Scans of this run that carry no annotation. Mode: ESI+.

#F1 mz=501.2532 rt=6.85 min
<mass>297.1805 177.0881 227.2408 396.1809 499.3808 226.1751 141.1124 247.2265 279.1627 269.2112 145.1224 142.9370 167.1413 168.0885 315.1852 465.3231 343.7328 105.0339 130.9804 144.9284 333.2317 497.3618 499.2783 203.8801 223.2069 256.2159 263.2142 289.2035 398.2929 467.3710 206.2088 220.8961 222.1596 229.1148 298.1822 378.3568</mass>
<abundance>100 93 61 61 57 55 52 48 48 45 43 41 41 41 41 41 39 38 38 38 38 38 38 36 36 36 36 36 36 36 34 34 34 34 34 34</abundance>

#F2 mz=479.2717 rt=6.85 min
<mass>399.3098 283.1747 241.2148 205.1947 400.3119 223.2052 465.3766 133.0854 177.1107 242.2179 466.3729 195.1068 317.2098 378.3259 458.3715 286.2661 162.9069 209.1283 479.2693 105.0706 193.2022 211.1312 314.7184 121.1019 170.1129 206.1964 221.1438 241.0201 431.1653 119.0901 129.0919 133.9896 147.1315 360.2332 442.1095 461.2876</mass>
<abundance>100 48 46 44 42 38 33 33 13 12 11 10 10 9 9 9 9 9 9 8 8 8 8 7 7 7 7 7 7 7 7 7 7 7 7 7</abundance>

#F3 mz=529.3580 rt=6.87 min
<mass>397.2684 327.2014 509.4037 510.4059 527.3326 439.2929 453.2933 328.2100 398.2755 526.4335 413.2628 283.1866 177.1134 233.1591 247.1323 331.1917 411.2869 229.1621 399.2825 471.3004 329.2067 527.4324 387.2591 527.3911 511.3362 117.0702 275.1941 385.2321 159.1128 196.1426 251.1558 219.0974 95.0485 143.1094 239.1420 514.3480</mass>
<abundance>100 99 89 53 47 46 45 41 39 39 38 32 31 30 30 30 30 28 27 27 26 24 23 23 22 20 20 20 20 20 20 19 18 18 18 18</abundance>

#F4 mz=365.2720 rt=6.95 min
<mass>365.2672 303.1466 321.1594 363.2734 339.1672 202.1503 116.9784 285.1374 362.2663 174.9874 326.1620 341.1625 301.1479 304.1510 130.9964 161.9835 322.1831 363.2143 189.1586 147.9817 98.9758 241.0838 127.0781 146.9923 168.9997 283.1251 343.1103 207.0119 231.1779 251.0477 342.1645 97.9704 140.0009 205.1254 243.1670 324.1417</mass>
<abundance>100 39 30 29 23 20 19 18 17 16 16 15 15 15 14 14 14 13 12 12 11 11 10 10 10 10 10 10 10 10 10 9 9 9 9 9</abundance>

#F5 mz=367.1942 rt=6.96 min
<mass>365.1363 365.2693 303.1452 285.1363 339.1698 321.1567 341.1664 364.2813 287.1354 346.1679 326.1589 116.9712 323.1480 190.0044 243.0968 283.1439 286.1518 320.1557 285.1761 344.1711 348.2496 181.0550 305.1409 337.1646 187.0018 203.0152 140.9867 189.0092 128.9666 192.0240 116.9863 144.0896 184.0258 184.9899 207.1005 306.1420</mass>
<abundance>100 41 38 37 16 15 12 12 11 11 10 8 7 7 7 7 7 7 7 7 7 6 6 6 6 6 5 5 5 5 5 5 5 5 5 5</abundance>

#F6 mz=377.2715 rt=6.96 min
<mass>377.2667 120.0811 166.0864 121.0849 119.0858 374.2703 99.0893 209.1427 269.1883 375.2537 168.0447 179.0941 109.1008 149.1375 158.0112 167.0874 167.1388 213.1873 264.1884 319.2279 331.1627 199.0771 195.1256 353.1512 359.2884 375.3017</mass>
<abundance>100 42 39 7 7 6 5 5 5 5 5 5 5 5 5 5 5 5 5 5 5 4 4 4 4 4</abundance>

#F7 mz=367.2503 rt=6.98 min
<mass>365.2671 367.2458 365.1361 339.1678 285.1365 303.1445 321.1569 364.2768 326.1567 365.2094 201.1476 305.1393 323.1502 341.1672 151.0179 243.0942 304.1487 174.9895 287.1253 187.0199 328.2797 319.1509 344.1695 135.0804 269.1005 219.1770 331.2558 364.1572 365.1956 189.0001</mass>
<abundance>100 94 68 20 14 13 7 7 6 5 5 5 5 5 5 5 4 4 4 4 4 4 3 3 3 3 3 3 3 3</abundance>

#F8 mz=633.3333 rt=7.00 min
<mass>633.3250 513.3738 630.2434 631.4496 514.3786 631.4169 631.2451 273.2025 441.3275 623.9966 199.1340 569.3236 133.0822 142.9406 237.0735 239.0847 265.1622 623.4356 221.1446 191.1078 209.0738 316.2300 317.1742 319.2246 417.7492 529.3704 175.0992 199.0969 279.2294 283.1132 315.1491 342.1647 502.3353 112.0864 137.1331 165.0864</mass>
<abundance>100 27 26 21 18 16 14 10 10 10 10 10 9 9 9 9 9 9 9 8 8 8 8 8 8 8 8 8 8 8 8 8 8 8 8 8</abundance>

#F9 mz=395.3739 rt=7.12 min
<mass>133.1013 131.0861 141.1143 147.1167 255.2081 393.2592 105.0704 117.0672 241.1922 308.1420 327.3174 145.1021 159.1170 289.2849 329.1710 173.1310 91.0578 195.1194 210.1388 213.1646 297.2620 175.1544 201.1675 247.2479 160.1220 184.1123 224.0544 311.0683 123.1168 140.9945 144.0968 207.2104 217.0394 275.2764 307.1499 111.1203</mass>
<abundance>100 92 89 82 80 76 61 59 56 53 53 52 52 47 47 45 41 41 41 39 39 38 38 38 36 36 36 36 35 35 35 35 35 35 35 33</abundance>

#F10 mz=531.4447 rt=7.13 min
<mass>277.2139 278.2193 529.3497 371.2493 313.2162 293.1708 311.1888 279.2172 445.2910 469.3248 387.2572 339.2269 397.2692 401.2826 193.0820 161.1154 295.2267 327.2454 345.2423 147.0776 151.1108 290.1682 372.2554 414.2780 443.2686 199.1614 261.1834 313.1440 455.3081 493.2111 117.0724 123.1135 153.1313 167.0669 229.1571 233.1258</mass>
<abundance>100 25 22 12 8 6 6 5 5 5 4 4 4 4 4 4 4 4 4 4 4 4 4 4 4 3 3 3 3 3 3 3 3 3 3 3</abundance>

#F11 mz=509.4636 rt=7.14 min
<mass>237.2213 255.2313 238.2238 219.2107 473.4307 185.1540 125.0943 256.2338 491.4438 143.1058 153.1276 199.1709 121.1015 97.1002 157.1218 135.1157 171.1389 485.8113 109.0989 397.2731 371.2508 492.4471 163.1202 449.7876 507.4817 119.0880 239.2263 455.3553 116.0764 223.1655 237.1837 249.2502 411.2949 163.1491 226.9863 474.4351</mass>
<abundance>100 70 34 28 17 15 14 14 14 12 11 11 11 10 10 10 10 9 8 8 7 7 7 7 7 7 7 7 7 7 7 7 7 6 6 6</abundance>

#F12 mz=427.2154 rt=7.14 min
<mass>427.2108 105.0666 135.0435 244.1478 257.1494 325.2667 425.2960 177.0911 133.1051 140.0612 219.0298 311.1756 407.3149 231.2022 255.1702 257.2260 424.2352 424.2834</mass>
<abundance>100 12 10 9 9 9 9 9 8 8 8 8 8 7 7 7 7 7</abundance>

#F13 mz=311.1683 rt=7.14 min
<mass>161.0951 133.0661 309.1281 162.0625 180.0747 161.0580 179.0721 209.1227 93.0300 111.1161 126.0984 271.2115 92.0298 93.0684 107.0506 134.0739 135.1151 144.0968 201.0530 231.2022 142.9940 222.0443 118.0792 136.0492 195.0250 215.1777 247.2048 129.0626 135.0436 159.1179 238.1308 265.2269 105.0704 185.0103 177.0533 293.1827</mass>
<abundance>100 72 63 49 43 39 37 34 32 30 29 29 28 28 27 27 27 27 27 27 26 26 24 24 24 24 24 23 23 23 23 23 22 22 21 20</abundance>

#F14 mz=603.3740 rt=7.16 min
<mass>313.1783 308.1445 562.3652 314.1792 601.3787 573.3581 327.1589 603.3702 335.2028 175.1386 415.2131 155.9885 179.1420 275.0721 472.3444 477.3482 131.0009 189.9798 339.1994 349.2173 553.3740 238.0631 244.1228 255.2082 268.1163 271.1753 303.1508 313.0825 353.2563 381.2047 129.0580 135.9993 164.9995 183.9800 194.0405 215.0318</mass>
<abundance>100 33 30 19 19 17 13 12 11 10 10 9 9 9 9 9 9 9 9 9 9 8 8 8 8 8 8 8 8 8 8 8 8 8 8 8</abundance>

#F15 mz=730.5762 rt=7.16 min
<mass>730.5679 173.1522 713.5327 231.1922 467.3735 196.9286 217.2063 396.3789 219.2180 303.2112 439.3257 175.1349 289.2358 465.3361 669.2985 165.0148 325.2307 367.8731 434.1157 581.0864 587.7238 727.3995 116.1127 214.0853 215.0376 227.1330 251.0613 376.1173 646.3630 728.4838 313.2115 479.3090 727.4595 714.5434 347.2726 689.2955</mass>
<abundance>100 19 17 12 10 9 9 9 9 9 8 8 7 7 7 7 7 7 7 7 7 7 7 7 7 7 7 7 7 7 6 5 5 5 5 5</abundance>

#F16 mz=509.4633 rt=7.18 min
<mass>255.2322 237.2209 219.2115 256.2355 238.2224 121.1002 135.1165 199.1691 157.1229 111.0787 143.1046 167.1427 163.1481 185.1530 97.0639 171.1760 109.1003 129.0911 153.1294 411.2838 149.1328 220.2124 171.1364 125.0947 127.1483 111.1139 257.2395 129.0693 239.2253 119.0841 215.1804 507.3708 182.1660 273.2431 117.0701 139.1116</mass>
<abundance>100 95 46 22 18 14 11 10 9 8 8 8 8 7 7 7 6 6 6 6 5 5 5 5 4 4 4 4 4 4 4 4 4 4 3 3</abundance>

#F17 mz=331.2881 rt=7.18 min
<mass>313.2736 239.2352 240.2366 314.2740 149.0572 109.1002 105.0319 123.1148 137.1315 221.2256 95.0842 312.8835 151.1547 153.1337 329.1958 193.1276 179.1797 237.1652 243.2166 297.2627 125.1325 126.1051 132.9904 165.1604 258.2551 275.2487 111.0427 126.1341 155.1775 167.1439 181.1219 311.2010 317.1975 150.0811 157.1203 169.0540</mass>
<abundance>100 71 35 25 25 23 19 19 18 17 14 11 10 10 10 9 9 9 9 9 9 9 9 8 8 8 8 8 8 8 8 8 8 7 7 7</abundance>

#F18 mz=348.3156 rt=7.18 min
<mass>313.2736 239.2361 240.2398 314.2762 331.2862 257.2436 95.0866 346.2402 123.1142 275.2600 109.1014 332.2838 222.2426 309.2383 111.1160 121.0311 135.1173 145.0123 211.2411 315.2777 119.0890 137.1340 151.1501 139.1496 221.2324 241.2437 91.0539 141.1691 192.1783 217.1887 239.1871 313.1122 333.3044 258.2434</mass>
<abundance>100 72 26 26 20 19 9 8 8 7 6 6 6 5 5 5 5 4 4 4 4 4 4 4 4 4 4 4 4 4 4 4 4 3</abundance>

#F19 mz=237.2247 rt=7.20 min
<mass>219.2108 237.2222 163.1474 135.1168 123.1178 137.1299 109.1021 177.1625 149.1326 95.0868 121.1005 220.2158 97.1005 111.0801 167.1456 99.0814 125.0955 161.0951 199.0351 213.0887 139.1544 125.1336 235.1976 113.0952 115.1123 124.1237 126.0917 179.1850 91.0559 93.0722 107.0853 119.0858 136.1152 199.0575 153.1248 139.1127</mass>
<abundance>100 96 26 25 23 19 18 17 16 15 14 13 12 11 9 8 8 8 8 8 7 7 7 7 7 7 7 7 6 6 6 6 6 6 6 5</abundance>

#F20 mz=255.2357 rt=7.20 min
<mass>219.2109 237.2209 135.1171 149.1325 163.1485 121.1017 109.1008 139.1120 153.1268 107.0855 181.1584 137.1329 125.0966 97.1011 167.1419 123.1163 177.1624 115.0739 220.2121 95.0854 111.1165 195.1738 125.1308 143.1046 111.0804 168.1446 238.2250 151.1486 213.1834 129.0889 97.0640 108.0848 136.1191 140.1151 153.1673 171.1359</mass>
<abundance>100 60 59 48 46 37 29 27 26 25 20 19 17 16 15 15 14 14 13 13 12 12 11 11 9 8 8 7 7 7 7 7 7 7 7 6</abundance>

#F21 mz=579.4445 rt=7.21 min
<mass>301.2128 302.2169 299.1941 304.2655 179.0737 288.2007 300.2025 577.3332 165.0942 289.2125 139.0209 291.1900 161.0574 329.1984 330.1921 161.1281 293.1791 294.1886 305.2575 553.3046 548.4656 161.0903 226.0499 277.2166 261.1631 279.1033 292.2617 484.3853 227.1453 303.1492 311.1624 331.2319 333.1814 347.2255 421.3085 575.3719</mass>
<abundance>100 26 14 10 8 8 7 7 7 6 6 6 5 5 5 5 5 5 5 5 5 4 4 4 4 4 4 4 4 4 4 4 4 4 4 4</abundance>

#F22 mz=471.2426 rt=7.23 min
<mass>297.2187 355.2583 107.0857 399.2923 255.2309 167.1417 142.9395 403.2769 453.3409 277.1482 431.0895 203.0977 362.7211 128.0282 180.0776 231.2146 354.2479 397.2606 247.1801 231.1209 333.2675 454.3368 111.0827 143.1063 212.9440 223.0975 381.1005 161.1307 175.0205 189.1589 191.1410 193.1556 201.1672 343.1882 351.3016 430.0128</mass>
<abundance>100 95 82 82 80 75 68 68 66 61 61 59 59 57 57 57 57 57 55 52 52 52 50 50 50 50 50 48 48 48 48 48 48 48 48 48</abundance>

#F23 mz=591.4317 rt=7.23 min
<mass>411.3615 412.3643 591.4296 301.2104 429.3746 317.1999 589.3691 369.2953 127.0784 308.1406 430.3746 449.2508 519.3072 329.1692 97.0259 185.1391 135.0783 198.1445 225.0766 241.2092 481.3188 123.1173 259.0758 335.1260 123.0483 213.0310 319.2307 411.2491 431.3537 473.3309 214.0304 293.1751 332.1989 343.2251 466.2552 511.4223</mass>
<abundance>100 37 27 20 17 15 14 13 11 11 11 11 11 10 9 9 9 9 9 9 9 8 8 8 8 8 8 8 8 8 8 8 8 8 8 8</abundance>

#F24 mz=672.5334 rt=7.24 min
<mass>672.5263 655.4990 656.4964 117.1048 177.1138 133.0898 539.3087 117.0897 583.3469 654.4260 669.6700 329.2202 341.2206 488.8151 321.1888 331.1416 353.2116 507.4286 317.1432 337.1782 441.2622 153.9716 169.0103 241.0175 286.2800 330.3062 359.2120 365.2587 384.2674 535.9849 579.3633 638.4830 654.1056 285.2769 329.3047 416.2622</mass>
<abundance>100 34 10 6 6 6 5 5 5 5 5 5 5 5 4 4 4 4 4 4 4 4 4 4 4 4 4 4 4 4 4 4 4 4 4 3</abundance>

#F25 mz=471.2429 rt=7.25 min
<mass>469.3377 141.1268 189.1588 393.1245 453.3590 167.0670 233.9949 277.1371 469.2906 147.1124 153.0896 241.0698 122.0614 209.1487 305.1915 391.2690 415.2176 169.0490 189.0849 197.0767 215.0903 225.1719 235.0362 246.0778 269.1789 305.1220 133.1075 139.0771 142.9408 144.9362 149.1280 170.9985 202.1071 245.1368 265.1947 301.2173</mass>
<abundance>100 96 96 92 92 88 88 88 88 85 85 85 81 81 81 81 81 77 77 77 77 77 77 77 77 77 73 73 73 73 73 73 73 73 73 73</abundance>

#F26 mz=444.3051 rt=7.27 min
<mass>347.3154 348.3219 151.0978 442.3041 441.2659 444.3074 428.3278 423.3512 221.1121 265.2788 442.2512 233.1896 266.2609 133.1075 426.3633 133.0846 285.2795 441.1699 123.8913 152.1022 197.1353 203.1797 208.9359 315.1245 430.0701 318.6956 349.3105 364.3370</mass>
<abundance>100 21 18 10 8 8 7 6 6 6 6 6 6 6 6 5 5 5 5 5 5 5 5 5 5 5 5 4</abundance>

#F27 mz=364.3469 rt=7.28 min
<mass>250.0860 151.0972 232.0784 323.2516 128.1518 220.1730 131.0010 194.0932 317.2010 109.8956 129.9904 301.2275 319.2140 176.0634 204.0876 251.0867 263.2040 349.1916 175.1479 205.0823 362.2674</mass>
<abundance>100 59 59 56 40 36 35 35 35 33 33 33 32 30 30 30 30 30 27 25 21</abundance>

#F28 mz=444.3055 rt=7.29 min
<mass>347.3156 151.0980 348.3172 317.2007 133.0856 318.2130 441.3029 265.2561 367.3054 148.1172 384.1925 409.2714 131.0898 379.2897 400.3194 163.1117 301.0619 109.1029 141.0157 364.3317 389.2510 425.2760 240.2370 279.0035 296.1491 407.2949 162.9070 174.0826 188.1292 243.2292 293.2582 337.2106 442.3775 197.2273 396.2710 402.1915</mass>
<abundance>100 40 34 17 14 14 12 11 10 9 9 9 9 9 9 8 8 8 8 8 8 8 7 7 7 7 7 7 7 7 7 7 7 7 5 5</abundance>

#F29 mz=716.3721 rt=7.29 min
<mass>177.0921 377.1961 716.3657 105.0328 178.0965 378.1987 355.2697 123.0460 577.2972 111.0453 358.7633 447.2793 315.2091 265.1608 146.0965 233.0682 168.1119 343.9728 379.2031 402.2949 416.0970 452.9652 286.0680 413.3438 505.2480 124.0839 137.0936 198.2254 313.8939 523.2508 217.0746 283.2570 335.1401 338.8629 354.2961 385.2040</mass>
<abundance>100 58 36 28 25 18 12 12 12 10 10 10 9 8 8 8 8 8 8 8 8 8 7 7 7 7 7 7 7 7 7 7 7 7 7 7</abundance>

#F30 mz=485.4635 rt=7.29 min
<mass>225.2229 243.2321 483.3491 226.2251 109.1019 244.2332 123.1195 261.2454 207.2112 251.0913 165.1682 151.1499 262.2468 345.2461 483.3888 95.0833 112.0886 166.9873 331.2336 104.0805 124.1193 137.0633 399.2581 123.0432 221.1382 251.1970 188.1865 282.9626 408.2705 113.1308 208.1435 216.1558 223.2041 371.2558 437.1035 467.8228</mass>
<abundance>100 57 22 20 19 16 14 14 14 11 10 10 9 8 8 7 7 7 7 6 6 6 6 6 6 6 5 5 5 5 5 5 5 5 5 5</abundance>

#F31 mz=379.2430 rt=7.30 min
<mass>250.0857 232.0767 204.0805 251.0877 177.0693 337.1664 317.1596 178.0806 335.1745 105.0343 177.0964 338.1739 176.0620 233.0801 252.0938 377.2905 299.1478 335.1541 377.2467 104.0532 107.0876 157.0332 182.0906 211.0707 289.0482 269.0776 149.0114 179.0783 291.1138 322.0940 340.1963 140.9879 142.9726 174.9918 193.0476 203.0725</mass>
<abundance>100 31 30 22 11 8 8 7 7 6 6 6 6 6 6 6 5 5 5 4 4 4 4 4 4 4 4 4 4 4 4 4 4 4 4 4</abundance>

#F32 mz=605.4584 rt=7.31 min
<mass>325.2108 326.2159 337.2088 320.2015 319.1920 603.3127 303.2217 323.1816 523.3980 148.9847 227.1400 314.7433 300.1931 603.4068 194.0821 524.4160 95.0815 234.1590 327.2166 338.2078 550.3898 561.0615 355.2210 357.1985 545.2339 99.0478 177.1096 188.0201 191.1051 285.2783 308.2205 327.1843 565.1094 603.4964 112.0864 142.9345</mass>
<abundance>100 21 21 16 14 13 12 12 10 10 10 10 9 9 9 9 8 8 8 8 8 8 8 8 8 7 7 7 7 7 7 7 7 7 7 7</abundance>

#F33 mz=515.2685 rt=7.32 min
<mass>515.2612 513.3547 397.2722 455.3164 398.2718 177.0903 259.1341 142.9399 439.2792 512.3421 411.2997 239.1503 357.2397 456.3112 230.9331 419.1236 437.3030 512.4741 385.2485 398.0987 105.0339 195.0943 248.2029 265.1476 110.0644 176.9878 353.2302 367.1642 373.2579 436.4057 481.3398 133.0822 251.1622 311.2014 371.2556 471.2259</mass>
<abundance>100 43 19 8 7 7 6 6 5 4 4 4 4 3 3 3 3 3 3 3 2 2 2 2 2 2 2 2 2 2 2 2 2 2 2 2</abundance>

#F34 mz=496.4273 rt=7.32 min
<mass>479.3933 413.3205 496.4240 283.1756 414.3261 480.3947 285.2786 133.0839 465.3336 177.1099 221.1404 481.3951 394.2626 329.3074 380.1341 451.2756 107.0896 401.2426 187.8347 225.0882 129.0739 222.1449 139.1145 315.2831 435.2929 112.0822 245.2144 411.2323 415.3249 111.1098 202.1732 257.2514 260.0587 265.1620 397.2633 134.0909</mass>
<abundance>100 59 47 37 31 28 23 19 14 11 11 11 9 8 8 8 8 8 8 8 7 7 7 7 7 7 7 7 7 6 6 6 6 6 6 6</abundance>

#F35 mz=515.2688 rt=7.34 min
<mass>515.2621 513.3530 397.2721 398.2752 455.3120 177.0904 436.4013 456.3126 283.2662 354.2493 457.3189 399.2808 400.2847 142.9380 241.1313 440.2871 439.2760 217.1213 232.1342 135.1174 385.2405 437.4021 376.2600 377.1986 384.7492 118.0402 182.0221 257.2482 381.2859 391.3280 473.5464 481.3342 145.0099 160.9513 205.1283 239.1442</mass>
<abundance>100 38 16 8 6 6 4 4 3 3 3 3 3 2 2 2 2 2 2 2 2 2 2 2 2 2 2 2 2 2 2 2 2 2 2 2</abundance>

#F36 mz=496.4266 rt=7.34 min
<mass>413.3225 479.3929 414.3272 283.1755 496.4249 480.3988 177.1153 339.2288 285.2772 415.3259 221.1338 345.2477 465.3258 329.3069 108.0980 133.0859 283.2684 247.1391 89.0579 329.2348 149.0551 470.2123 274.1365 159.1153 189.1449 233.0620 240.1591 283.2101 284.2717 233.1652 255.2114 322.8187 337.1946 426.3465 480.3458 180.9962</mass>
<abundance>100 56 54 24 23 20 12 11 10 10 10 10 9 8 8 8 7 7 7 7 6 6 6 6 6 6 6 6 6 6 6 6 6 6 6 5</abundance>

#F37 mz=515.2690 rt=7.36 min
<mass>515.2628 513.3535 397.2683 455.3058 436.4054 512.3334 495.3270 142.9394 377.1942 177.0938 398.2716 425.2993 178.0945 377.2289 266.9297 246.2244 152.0459 235.9637 367.2872 414.2175 440.2976 505.0440 218.1246 243.1084 261.1470 285.2784 359.2532 371.2587 376.2758 415.2014 107.0876 145.9572 283.2682 486.2861 167.0721 209.1084</mass>
<abundance>100 74 21 15 15 14 11 10 10 9 9 9 8 8 8 8 7 7 7 7 7 7 7 7 7 7 7 7 7 7 6 6 6 6 6 6</abundance>

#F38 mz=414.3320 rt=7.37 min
<mass>414.3264 121.1078 293.1767 163.1559 215.0553 132.9791 187.1462 135.1105 172.0608 262.2566 295.2608</mass>
<abundance>100 36 26 25 24 22 22 21 21 21 14</abundance>

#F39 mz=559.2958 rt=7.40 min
<mass>559.2883 142.9371 455.3376 480.4261 195.0620 325.2029 166.0893 557.3803 303.1942 165.0201 397.1951 456.3250 481.4253 181.0311 285.2717 365.2204 515.2659 239.0429 239.0854 255.1259 265.1688 126.9460 243.1141 463.2774 537.8087 151.0351 285.1877 286.1925 303.2184 328.2642 433.2507 480.3418 139.1112 435.3040 436.3127 479.3418</mass>
<abundance>100 9 5 4 3 3 3 3 3 2 2 2 2 2 2 2 2 2 2 2 2 2 2 2 2 2 2 2 2 2 2 2 2 2 2 2</abundance>

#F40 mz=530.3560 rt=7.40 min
<mass>397.2711 530.3565 435.3685 452.3917 398.2763 313.2173 453.2986 399.2697 147.0787 327.2240 454.2929 411.2824 259.1293 371.2227 455.3130 471.3127 105.0686 127.0738 398.1982 436.3702 203.1014 245.1897 371.2734 440.2854 265.1558 120.0882 146.9557 263.1201 162.0657 205.0829 225.1182 225.1868 221.1387 224.9542 229.1572 259.1716</mass>
<abundance>100 43 41 37 33 23 21 16 15 15 15 13 13 13 13 13 12 12 12 12 12 12 12 12 11 11 11 11 10 10 10 10 10 10 10 10</abundance>

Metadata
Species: Homo sapiens
Acquired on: maXis
Study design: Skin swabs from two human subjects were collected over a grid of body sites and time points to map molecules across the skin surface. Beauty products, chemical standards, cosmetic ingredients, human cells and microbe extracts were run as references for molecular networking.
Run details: material: skin swab
Dataset: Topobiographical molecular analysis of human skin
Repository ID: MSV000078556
